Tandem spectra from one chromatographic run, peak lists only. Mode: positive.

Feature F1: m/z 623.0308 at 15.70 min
# M/Z	norm. int. (%)
125.9923	15.2
289.9445	20.7
291.9391	15.4
331.9537	29.9
351.9607	18.9
393.9713	51.9
413.9774	27.3
415.9745	24.2
455.9866	30.1
475.9949	35.6
477.9904	47.5
540.0071	80.6
558.0172	34.9
623.0312	100.0

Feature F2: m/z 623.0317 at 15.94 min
# M/Z	norm. int. (%)
125.9923	10.6
269.9390	10.2
289.9434	14.3
331.9549	22.4
351.9607	14.4
393.9709	36.2
413.9781	22.2
415.9723	16.9
455.9866	22.2
475.9937	24.8
477.9890	28.4
540.0071	66.0
558.0173	24.4
623.0316	100.0

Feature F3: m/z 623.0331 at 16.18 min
# M/Z	norm. int. (%)
125.9915	13.5
269.9361	12.9
289.9447	19.3
331.9536	31.1
351.9593	21.8
393.9711	39.8
413.9772	22.2
415.9737	21.3
455.9878	22.7
475.9939	29.3
477.9896	43.6
540.0063	70.9
558.0150	23.6
623.0305	100.0

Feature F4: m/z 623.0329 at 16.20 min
# M/Z	norm. int. (%)
269.9365	11.4
289.9436	11.7
291.9410	10.8
331.9551	21.6
351.9615	17.3
393.9716	38.2
413.9755	22.4
415.9736	24.1
455.9883	25.5
475.9951	28.7
477.9894	37.1
540.0070	74.0
558.0162	28.6
623.0327	100.0

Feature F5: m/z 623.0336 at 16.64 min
# M/Z	norm. int. (%)
125.9921	11.8
289.9435	13.3
331.9539	25.8
351.9596	19.0
393.9696	34.1
413.9764	24.1
415.9746	19.7
455.9881	30.4
475.9948	28.1
477.9911	34.3
540.0067	87.4
541.0112	13.1
558.0153	29.9
623.0324	100.0

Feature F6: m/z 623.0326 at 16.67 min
# M/Z	norm. int. (%)
289.9438	16.2
291.9399	14.4
329.9573	13.1
331.9544	28.2
351.9609	16.9
393.9710	49.4
413.9775	24.8
415.9737	21.2
455.9872	25.2
475.9940	36.2
477.9902	45.6
540.0076	87.3
558.0170	32.2
623.0329	100.0

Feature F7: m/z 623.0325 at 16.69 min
# M/Z	norm. int. (%)
269.9374	16.8
289.9431	17.9
331.9536	22.6
333.9503	13.7
351.9612	19.5
393.9707	41.8
413.9772	28.3
415.9713	20.7
455.9870	29.1
475.9936	28.9
477.9890	47.1
540.0061	71.0
558.0167	30.4
623.0312	100.0

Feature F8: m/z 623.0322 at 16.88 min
# M/Z	norm. int. (%)
125.9913	13.4
269.9369	16.0
289.9436	20.5
331.9534	33.0
351.9608	18.9
393.9705	52.9
413.9772	30.3
415.9716	23.0
455.9884	31.1
475.9934	42.1
477.9900	57.9
540.0067	93.6
558.0169	32.3
623.0300	100.0

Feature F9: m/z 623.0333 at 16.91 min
# M/Z	norm. int. (%)
125.9914	11.6
269.9379	15.4
289.9436	15.9
331.9540	28.7
351.9595	13.8
393.9715	43.3
413.9762	24.2
415.9729	20.3
455.9872	27.2
475.9934	30.0
477.9897	44.3
540.0053	71.5
558.0165	23.4
623.0309	100.0

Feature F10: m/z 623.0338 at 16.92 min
# M/Z	norm. int. (%)
269.9370	10.9
289.9436	18.4
290.9259	12.3
331.9530	23.3
351.9599	16.1
393.9706	47.2
413.9751	22.0
415.9723	20.5
455.9880	25.4
475.9928	31.9
477.9892	39.9
540.0053	75.8
558.0177	27.9
623.0304	100.0

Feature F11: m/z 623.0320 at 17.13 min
# M/Z	norm. int. (%)
269.9376	14.5
289.9448	16.4
331.9543	25.4
351.9595	21.3
353.9557	10.6
393.9715	38.9
413.9756	23.7
415.9716	22.4
455.9863	29.3
475.9929	37.8
477.9895	48.5
540.0061	79.8
558.0153	30.1
623.0306	100.0

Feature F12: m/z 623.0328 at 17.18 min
# M/Z	norm. int. (%)
125.9917	17.8
269.9365	16.2
289.9432	18.8
331.9526	34.5
351.9597	24.2
393.9701	50.5
413.9760	22.4
415.9713	25.5
455.9892	38.9
475.9933	38.9
477.9896	48.3
540.0062	93.7
558.0174	43.5
623.0311	100.0

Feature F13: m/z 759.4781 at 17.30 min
# M/Z	norm. int. (%)
95.0856	7.6
176.9931	4.6
195.0035	100.0
493.3921	6.8
759.4764	52.5

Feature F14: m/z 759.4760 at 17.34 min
# M/Z	norm. int. (%)
195.0035	100.0
493.3875	4.9
547.4741	4.3
741.4685	5.1
759.4780	41.6

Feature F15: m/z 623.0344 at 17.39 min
# M/Z	norm. int. (%)
125.9918	12.5
289.9432	16.5
291.9396	12.7
331.9547	24.6
351.9611	22.3
393.9711	33.2
413.9777	28.2
415.9747	16.5
455.9887	24.0
475.9938	27.8
477.9904	39.3
540.0067	69.7
558.0167	25.5
623.0319	100.0

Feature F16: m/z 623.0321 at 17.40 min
# M/Z	norm. int. (%)
125.9915	13.2
289.9433	17.8
311.9488	10.0
331.9533	29.9
351.9597	19.5
393.9705	37.5
413.9773	23.2
415.9741	16.8
455.9872	24.8
475.9936	27.5
477.9896	40.5
540.0069	70.8
558.0173	29.1
623.0314	100.0

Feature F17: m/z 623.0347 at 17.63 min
# M/Z	norm. int. (%)
269.9377	13.6
289.9436	21.2
290.9273	11.7
331.9530	30.1
351.9600	17.7
393.9728	41.9
413.9766	28.0
415.9729	19.8
455.9883	30.6
475.9940	34.3
477.9904	41.6
540.0066	86.2
558.0182	30.2
623.0316	100.0

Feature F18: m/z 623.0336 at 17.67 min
# M/Z	norm. int. (%)
289.9427	17.1
291.9400	11.8
331.9547	30.2
351.9608	19.2
393.9711	43.7
413.9768	27.0
415.9755	24.6
455.9871	30.0
457.9817	11.5
475.9932	31.8
477.9880	45.1
540.0071	67.2
558.0160	26.5
623.0320	100.0

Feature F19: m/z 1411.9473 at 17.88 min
# M/Z	norm. int. (%)
311.2578	10.8
521.4565	100.0
522.4606	32.8
523.4650	5.9
547.4716	95.8
548.4752	32.3
549.4792	5.2
693.4741	4.2
719.4828	4.4
1411.9475	35.3

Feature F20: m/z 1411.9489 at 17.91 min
# M/Z	norm. int. (%)
311.2585	11.9
521.4564	100.0
522.4595	33.1
523.4648	6.1
547.4719	96.5
548.4750	30.8
549.4788	7.2
719.4828	5.1
1411.9438	30.6

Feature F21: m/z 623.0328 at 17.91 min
# M/Z	norm. int. (%)
269.9371	10.5
289.9426	15.2
331.9547	21.4
351.9609	14.1
393.9706	39.6
413.9778	26.9
415.9726	18.5
455.9872	28.2
457.9839	10.3
475.9937	33.8
477.9894	45.2
540.0062	74.4
558.0167	26.8
623.0313	100.0

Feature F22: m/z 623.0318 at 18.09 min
# M/Z	norm. int. (%)
269.9365	12.0
289.9446	15.8
331.9543	25.0
351.9594	18.7
393.9709	43.3
413.9775	26.7
415.9724	20.0
455.9886	28.5
475.9939	29.3
477.9903	45.5
540.0062	81.3
541.0103	11.3
558.0175	30.5
623.0309	100.0

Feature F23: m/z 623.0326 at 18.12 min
# M/Z	norm. int. (%)
125.9913	11.8
269.9367	12.8
289.9430	19.4
331.9540	27.8
351.9603	17.1
393.9706	42.0
413.9764	27.5
415.9712	25.3
455.9869	31.5
475.9936	30.1
477.9890	43.1
540.0061	80.6
558.0166	29.7
623.0314	100.0

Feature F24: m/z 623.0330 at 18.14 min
# M/Z	norm. int. (%)
125.9914	13.7
289.9429	16.4
290.9274	12.0
331.9538	26.6
351.9614	19.4
393.9711	42.2
413.9767	22.9
415.9730	19.6
455.9875	28.4
475.9938	34.3
477.9901	44.0
540.0057	81.3
558.0169	34.1
623.0320	100.0

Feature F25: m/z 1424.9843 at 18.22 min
# M/Z	norm. int. (%)
547.4721	100.0
548.4751	36.2
549.4791	6.7
688.4904	30.4
689.4940	11.3
706.5002	33.2
707.5044	14.6
1424.9771	18.7

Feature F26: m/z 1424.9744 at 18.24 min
# M/Z	norm. int. (%)
547.4734	100.0
548.4764	31.2
549.4794	5.2
688.4905	39.0
689.4958	12.5
706.5012	39.8
707.5029	14.7
1424.9813	21.9

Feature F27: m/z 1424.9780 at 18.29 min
# M/Z	norm. int. (%)
547.4722	100.0
548.4758	32.7
549.4781	5.4
688.4897	27.6
689.4938	11.5
706.4990	33.7
707.5031	13.2
1424.9755	16.8

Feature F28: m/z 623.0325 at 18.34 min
# M/Z	norm. int. (%)
125.9918	12.9
289.9437	15.5
331.9548	27.7
333.9497	12.7
351.9595	16.5
393.9714	45.4
413.9767	30.0
415.9735	23.5
455.9875	31.3
475.9945	35.2
477.9901	43.0
540.0058	80.7
558.0173	27.2
623.0316	100.0

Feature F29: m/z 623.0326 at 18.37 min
# M/Z	norm. int. (%)
125.9917	11.2
289.9440	14.8
290.9270	11.2
331.9540	26.6
351.9599	17.2
393.9707	38.6
413.9766	22.7
415.9735	18.3
455.9884	28.4
475.9944	34.2
477.9904	43.9
540.0060	75.3
558.0167	32.0
623.0312	100.0

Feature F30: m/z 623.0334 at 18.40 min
# M/Z	norm. int. (%)
125.9916	13.6
289.9436	18.3
291.9391	11.1
331.9551	26.5
351.9604	17.7
393.9715	39.7
413.9783	25.0
415.9738	20.4
455.9872	25.4
475.9948	27.8
477.9895	39.8
540.0065	76.0
558.0172	26.9
623.0323	100.0

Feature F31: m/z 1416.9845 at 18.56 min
# M/Z	norm. int. (%)
285.2428	5.1
313.2740	6.1
523.4718	100.0
524.4774	30.0
525.4780	6.5
549.4875	85.9
550.4913	30.9
695.4840	6.4
1416.9766	29.6

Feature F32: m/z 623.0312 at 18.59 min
# M/Z	norm. int. (%)
289.9438	18.1
290.9277	12.3
331.9541	22.4
351.9603	14.5
393.9706	41.4
413.9771	23.6
415.9745	18.9
455.9876	32.4
475.9935	33.2
477.9887	38.7
540.0062	74.4
541.0106	11.2
558.0170	26.5
623.0307	100.0

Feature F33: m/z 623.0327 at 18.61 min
# M/Z	norm. int. (%)
269.9368	12.4
289.9421	19.3
290.9279	11.7
331.9537	25.6
351.9595	18.5
393.9705	45.6
413.9767	28.7
415.9724	25.0
455.9878	32.4
475.9937	36.6
477.9890	44.4
540.0051	84.0
558.0170	31.1
623.0312	100.0

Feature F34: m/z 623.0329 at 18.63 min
# M/Z	norm. int. (%)
269.9378	12.1
289.9441	15.9
290.9270	12.8
331.9535	26.2
351.9602	19.9
393.9712	43.1
413.9766	25.5
415.9724	18.9
455.9888	31.0
475.9933	32.5
477.9898	41.5
540.0065	75.0
558.0170	27.0
623.0316	100.0

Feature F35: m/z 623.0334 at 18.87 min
# M/Z	norm. int. (%)
269.9383	11.7
289.9434	15.3
329.9580	10.2
331.9543	23.6
351.9608	14.8
393.9713	34.9
413.9771	25.0
415.9716	15.6
455.9871	26.9
475.9934	28.9
477.9895	34.7
540.0067	75.3
558.0159	28.8
623.0319	100.0

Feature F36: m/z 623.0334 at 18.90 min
# M/Z	norm. int. (%)
125.9920	14.3
269.9374	16.9
289.9424	22.0
331.9546	31.6
351.9619	21.6
393.9713	51.3
413.9782	30.8
415.9739	28.2
455.9892	35.6
475.9946	41.7
477.9894	58.0
540.0063	93.4
558.0175	36.8
623.0322	100.0

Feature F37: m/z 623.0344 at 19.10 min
# M/Z	norm. int. (%)
289.9449	14.1
290.9282	10.1
291.9388	10.6
331.9536	25.1
351.9620	19.1
393.9711	31.7
413.9778	25.2
415.9723	19.3
455.9878	24.3
475.9941	28.1
477.9903	39.4
540.0059	72.3
558.0162	30.1
623.0324	100.0

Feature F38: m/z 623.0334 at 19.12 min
# M/Z	norm. int. (%)
125.9915	12.3
269.9382	13.0
289.9435	20.1
331.9544	26.7
351.9608	21.1
393.9706	44.0
413.9777	30.6
415.9725	23.9
455.9868	28.2
475.9946	38.9
477.9903	41.5
540.0067	80.0
558.0176	30.3
623.0322	100.0

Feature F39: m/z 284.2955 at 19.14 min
# M/Z	norm. int. (%)
83.0858	4.6
84.0806	7.9
284.2952	100.0

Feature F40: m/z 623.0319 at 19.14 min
# M/Z	norm. int. (%)
269.9363	10.6
289.9452	14.5
331.9540	26.2
351.9602	19.5
393.9716	44.4
413.9777	22.8
415.9727	22.7
455.9889	27.0
457.9841	10.9
475.9941	35.6
477.9901	49.4
540.0064	88.6
558.0155	32.5
623.0314	100.0

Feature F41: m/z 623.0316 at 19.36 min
# M/Z	norm. int. (%)
269.9369	12.5
289.9435	14.8
331.9548	24.0
351.9612	16.4
393.9711	33.6
413.9769	21.6
415.9725	20.0
455.9877	30.1
475.9939	30.6
477.9898	40.2
540.0059	77.3
541.0098	9.0
558.0170	25.8
623.0317	100.0

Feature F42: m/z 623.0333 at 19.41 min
# M/Z	norm. int. (%)
269.9375	12.9
289.9431	16.5
291.9383	12.3
331.9546	26.3
351.9596	16.6
393.9713	43.9
413.9767	25.2
415.9739	24.7
455.9889	26.5
475.9938	35.5
477.9902	46.9
540.0068	85.8
558.0174	32.3
623.0322	100.0

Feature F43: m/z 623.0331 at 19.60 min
# M/Z	norm. int. (%)
269.9377	14.0
289.9428	19.1
290.9272	12.9
331.9540	28.4
351.9611	18.9
393.9711	46.0
413.9767	29.0
415.9728	23.2
455.9876	33.4
475.9947	36.9
477.9901	50.1
540.0062	90.4
558.0176	30.9
623.0316	100.0

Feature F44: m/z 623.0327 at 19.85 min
# M/Z	norm. int. (%)
269.9366	15.8
289.9434	20.5
331.9543	34.8
351.9612	22.4
393.9712	51.2
413.9775	34.4
415.9728	25.6
455.9871	32.9
475.9933	41.9
477.9893	57.4
540.0059	100.0
541.0089	13.9
558.0162	39.0
623.0314	99.7

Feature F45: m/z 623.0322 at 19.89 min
# M/Z	norm. int. (%)
269.9379	12.4
289.9428	17.0
291.9385	12.5
331.9540	30.8
351.9603	20.2
393.9705	48.2
413.9768	30.6
415.9723	26.1
455.9874	35.4
475.9932	39.3
477.9895	50.5
540.0062	100.0
558.0168	35.4
623.0312	94.2

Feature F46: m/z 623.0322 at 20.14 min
# M/Z	norm. int. (%)
269.9371	14.7
289.9432	22.0
290.9276	12.1
331.9546	30.2
351.9599	21.4
393.9714	51.0
413.9770	33.9
415.9727	23.4
455.9882	36.1
475.9942	39.6
477.9892	57.1
540.0065	94.8
558.0159	34.0
623.0322	100.0

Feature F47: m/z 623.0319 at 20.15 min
# M/Z	norm. int. (%)
269.9370	12.5
289.9440	15.6
331.9544	26.3
351.9604	18.5
353.9553	11.3
393.9708	41.6
413.9778	27.8
415.9727	20.8
455.9883	31.1
475.9945	33.0
477.9902	42.3
540.0065	82.5
558.0167	31.1
623.0319	100.0

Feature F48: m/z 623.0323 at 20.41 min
# M/Z	norm. int. (%)
269.9365	9.7
289.9442	13.3
290.9279	9.4
331.9539	22.6
351.9612	15.8
393.9703	33.8
413.9783	21.6
415.9730	18.6
455.9873	25.1
475.9939	26.2
477.9897	36.6
540.0065	68.9
558.0173	25.5
623.0320	100.0

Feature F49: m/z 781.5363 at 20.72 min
# M/Z	norm. int. (%)
197.0826	3.2
781.5358	100.0

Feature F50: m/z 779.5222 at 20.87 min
# M/Z	norm. int. (%)
197.0809	17.2
198.0836	3.5
779.5217	100.0

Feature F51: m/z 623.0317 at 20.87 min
# M/Z	norm. int. (%)
125.9918	13.9
289.9430	16.7
331.9549	28.0
351.9599	16.5
393.9718	39.1
413.9784	23.2
415.9737	19.1
455.9873	25.7
457.9841	13.6
475.9926	30.6
477.9903	34.9
540.0068	71.0
558.0186	25.2
623.0324	100.0

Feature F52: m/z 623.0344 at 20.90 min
# M/Z	norm. int. (%)
125.9914	13.3
269.9363	13.4
289.9440	24.0
331.9536	27.3
351.9614	17.4
393.9708	46.4
413.9775	24.7
415.9718	21.4
455.9868	32.1
475.9928	32.3
477.9915	44.1
540.0054	68.6
558.0143	30.0
623.0312	100.0

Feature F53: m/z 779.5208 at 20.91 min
# M/Z	norm. int. (%)
118.0861	4.3
197.0814	13.1
779.5205	100.0

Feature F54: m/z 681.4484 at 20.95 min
# M/Z	norm. int. (%)
150.0550	10.2
681.4474	100.0

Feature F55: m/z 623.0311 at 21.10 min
# M/Z	norm. int. (%)
269.9369	10.9
289.9427	11.8
331.9515	21.8
351.9607	15.8
353.9539	10.8
393.9702	38.8
413.9774	24.5
415.9743	15.6
455.9858	23.9
475.9929	28.7
477.9899	40.7
540.0049	64.5
558.0164	23.1
623.0302	100.0

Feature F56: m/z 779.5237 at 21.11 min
# M/Z	norm. int. (%)
197.0811	8.3
779.5206	100.0

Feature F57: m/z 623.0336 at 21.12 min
# M/Z	norm. int. (%)
125.9915	14.7
269.9391	15.8
289.9439	21.4
331.9549	32.1
351.9614	25.9
393.9699	36.6
413.9781	26.9
415.9735	19.1
455.9876	34.5
475.9935	36.8
477.9908	43.8
540.0070	81.2
558.0192	26.1
623.0331	100.0

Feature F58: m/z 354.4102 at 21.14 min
# M/Z	norm. int. (%)
85.1008	2.3
354.4093	100.0

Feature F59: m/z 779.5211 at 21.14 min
# M/Z	norm. int. (%)
197.0806	7.5
779.5209	100.0

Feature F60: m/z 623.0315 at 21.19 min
# M/Z	norm. int. (%)
125.9920	10.7
269.9368	15.1
289.9465	15.1
331.9544	22.0
351.9594	18.3
393.9702	32.9
413.9763	21.4
415.9738	12.7
455.9883	21.0
475.9938	25.9
477.9903	32.3
540.0064	76.9
558.0159	21.8
623.0305	100.0

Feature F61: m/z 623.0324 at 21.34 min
# M/Z	norm. int. (%)
269.9378	13.0
289.9439	14.5
331.9543	23.7
351.9637	15.2
393.9704	43.4
413.9756	24.0
415.9759	17.3
455.9906	25.6
475.9947	33.3
477.9892	37.0
540.0060	74.8
558.0197	17.9
620.7053	15.2
623.0315	100.0

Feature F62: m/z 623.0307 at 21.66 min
# M/Z	norm. int. (%)
125.9928	19.4
331.9551	23.4
351.9602	25.2
393.9701	46.1
413.9784	31.8
415.9731	23.7
455.9862	32.4
475.9972	26.4
477.9890	38.9
540.0045	75.6
558.0173	26.3
623.0320	100.0

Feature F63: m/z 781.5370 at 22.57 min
# M/Z	norm. int. (%)
272.1019	3.9
477.2631	4.2
781.5355	100.0

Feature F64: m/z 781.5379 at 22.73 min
# M/Z	norm. int. (%)
409.1983	18.3
410.2030	5.5
779.5251	24.1
781.5370	100.0

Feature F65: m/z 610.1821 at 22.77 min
# M/Z	norm. int. (%)
73.0465	100.0
147.0658	35.7
149.0451	31.7
167.0562	13.2
221.0842	46.1
239.0952	37.5
266.9992	33.6
281.0517	32.4
285.0105	44.2
286.0106	14.0
299.0625	38.5
355.0699	77.0
356.0706	22.4
610.1829	55.9

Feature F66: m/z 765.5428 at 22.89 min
# M/Z	norm. int. (%)
257.0781	1.4
272.1028	1.3
765.5397	100.0

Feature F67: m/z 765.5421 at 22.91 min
# M/Z	norm. int. (%)
197.0805	0.9
257.0771	1.0
272.1013	1.1
765.5407	100.0

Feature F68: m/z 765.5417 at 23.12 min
# M/Z	norm. int. (%)
101.0707	2.1
195.0006	0.6
197.0812	1.0
198.0856	0.6
257.0782	1.5
272.1030	1.8
340.1632	0.7
549.4883	0.9
765.5421	100.0

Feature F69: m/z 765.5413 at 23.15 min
# M/Z	norm. int. (%)
101.0709	9.2
195.0035	1.2
197.0801	1.0
198.0840	0.8
257.0796	1.2
258.0840	0.7
272.1029	1.6
549.4897	0.9
765.5421	100.0

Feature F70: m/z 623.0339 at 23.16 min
# M/Z	norm. int. (%)
125.9910	10.3
289.9419	17.1
331.9539	26.8
351.9587	19.6
393.9718	33.5
413.9779	22.6
415.9733	15.8
455.9859	27.7
475.9948	31.5
477.9897	36.5
540.0065	79.4
558.0196	23.6
620.7043	12.3
623.0308	100.0

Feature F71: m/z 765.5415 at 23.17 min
# M/Z	norm. int. (%)
101.0711	24.1
102.0747	1.1
116.0708	1.1
195.0041	1.1
197.0808	1.1
198.9749	1.0
257.0791	1.2
272.1028	1.1
765.5427	100.0

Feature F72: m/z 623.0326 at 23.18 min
# M/Z	norm. int. (%)
269.9364	18.4
290.9291	22.7
331.9557	34.3
351.9589	24.4
393.9701	55.3
413.9781	36.7
415.9741	32.9
455.9889	31.0
475.9957	39.3
477.9904	51.6
540.0071	87.8
558.0177	38.2
620.7075	23.2
623.0329	100.0

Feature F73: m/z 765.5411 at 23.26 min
# M/Z	norm. int. (%)
101.0708	100.0
102.0737	6.9
765.5433	83.0

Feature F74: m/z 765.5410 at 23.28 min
# M/Z	norm. int. (%)
101.0709	100.0
102.0736	6.0
765.5417	91.2

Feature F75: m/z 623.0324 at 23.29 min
# M/Z	norm. int. (%)
289.9443	15.0
290.9292	15.8
291.9402	14.3
331.9554	36.9
351.9614	19.2
393.9711	36.3
413.9770	21.6
415.9747	21.1
455.9890	32.8
475.9939	36.2
477.9887	39.3
540.0060	74.7
558.0157	27.9
623.0316	100.0

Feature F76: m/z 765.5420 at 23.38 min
# M/Z	norm. int. (%)
101.0708	39.6
102.0742	1.6
197.0829	1.6
272.1033	2.5
763.5234	1.6
765.5413	100.0

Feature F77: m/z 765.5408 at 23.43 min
# M/Z	norm. int. (%)
81.0695	1.3
101.0708	27.3
102.0734	1.4
195.0027	1.4
197.0812	1.2
257.0792	1.5
272.1017	2.5
763.5232	1.6
765.5408	100.0

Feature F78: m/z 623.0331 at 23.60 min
# M/Z	norm. int. (%)
125.9920	16.0
289.9448	21.7
331.9534	22.2
351.9616	16.1
353.9561	11.8
393.9702	39.0
413.9775	26.7
415.9726	22.2
455.9875	26.2
475.9924	30.9
477.9910	39.4
540.0058	70.9
558.0184	30.2
623.0318	100.0

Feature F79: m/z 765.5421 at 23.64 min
# M/Z	norm. int. (%)
101.0704	2.4
763.5272	6.0
765.5421	100.0

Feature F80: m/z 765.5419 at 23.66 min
# M/Z	norm. int. (%)
101.0711	3.9
763.5281	4.2
765.5427	100.0

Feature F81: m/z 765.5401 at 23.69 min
# M/Z	norm. int. (%)
763.5284	5.4
765.5403	100.0

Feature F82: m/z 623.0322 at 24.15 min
# M/Z	norm. int. (%)
269.9375	11.6
289.9435	18.0
290.9283	12.0
331.9541	25.9
351.9608	15.7
393.9713	43.4
413.9772	25.5
415.9724	23.4
455.9877	29.2
475.9936	35.2
477.9901	36.3
540.0060	77.4
558.0162	34.8
623.0314	100.0

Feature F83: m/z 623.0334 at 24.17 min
# M/Z	norm. int. (%)
269.9366	12.2
289.9441	12.7
331.9543	19.8
351.9613	14.1
353.9576	9.2
393.9709	29.6
413.9770	23.9
415.9719	17.5
455.9878	23.1
475.9933	26.6
477.9904	37.8
540.0068	65.4
558.0173	25.1
623.0325	100.0

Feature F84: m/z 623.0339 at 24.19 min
# M/Z	norm. int. (%)
269.9381	16.5
289.9435	16.6
291.9403	13.1
331.9536	32.5
351.9598	19.2
393.9716	43.1
413.9765	27.8
415.9723	19.2
455.9871	28.1
475.9940	37.6
477.9904	50.1
540.0074	74.5
558.0176	33.5
623.0322	100.0

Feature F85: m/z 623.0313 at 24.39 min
# M/Z	norm. int. (%)
269.9380	13.1
289.9438	17.7
291.9396	12.1
331.9536	25.3
351.9596	16.6
393.9700	36.8
413.9774	16.3
415.9723	17.5
455.9885	24.8
475.9933	28.8
477.9891	36.4
540.0066	67.8
558.0155	24.0
623.0314	100.0

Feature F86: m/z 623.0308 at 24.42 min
# M/Z	norm. int. (%)
269.9381	12.6
289.9432	19.8
291.9390	13.0
331.9540	23.8
351.9611	18.0
393.9716	44.0
413.9776	23.9
415.9724	21.0
455.9877	29.4
475.9947	34.2
477.9907	43.4
540.0066	74.2
558.0184	27.2
623.0320	100.0

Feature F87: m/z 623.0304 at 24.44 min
# M/Z	norm. int. (%)
125.9914	10.4
289.9445	13.5
331.9537	27.8
351.9604	18.6
353.9576	10.0
393.9711	47.6
413.9779	26.7
415.9724	19.4
455.9875	27.0
475.9942	36.8
477.9902	46.5
540.0057	75.2
558.0167	29.4
623.0309	100.0

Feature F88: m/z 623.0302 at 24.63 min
# M/Z	norm. int. (%)
289.9438	19.1
331.9533	31.9
351.9596	22.0
393.9711	48.4
413.9760	30.0
415.9728	23.6
455.9879	30.2
457.9825	13.2
475.9938	38.5
477.9902	46.9
540.0058	88.1
541.0088	13.6
558.0176	30.3
623.0312	100.0

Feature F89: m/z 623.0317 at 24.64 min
# M/Z	norm. int. (%)
125.9913	12.6
269.9370	12.5
289.9438	18.6
331.9549	29.7
351.9606	20.1
393.9717	39.3
413.9775	26.8
415.9736	23.0
455.9868	28.8
475.9945	31.9
477.9903	45.0
540.0071	80.8
558.0189	27.3
623.0320	100.0

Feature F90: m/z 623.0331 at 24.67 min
# M/Z	norm. int. (%)
269.9371	14.6
289.9434	17.3
291.9404	13.4
331.9543	24.2
351.9601	19.2
393.9710	45.9
413.9774	24.6
415.9741	17.9
455.9880	27.8
475.9948	31.6
477.9901	43.6
540.0064	75.4
558.0165	29.8
623.0316	100.0

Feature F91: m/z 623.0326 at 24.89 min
# M/Z	norm. int. (%)
269.9370	17.5
289.9432	21.3
290.9271	15.5
331.9539	33.1
351.9608	20.2
393.9708	50.4
413.9769	29.2
415.9731	28.5
455.9872	31.2
475.9946	38.5
477.9904	48.9
540.0065	92.8
558.0163	28.8
623.0322	100.0

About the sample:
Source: Pseudoalteromonas
Mass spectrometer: impact II
Extract: dried (lyophilized) material
Material: bacterial culture from coral isolate
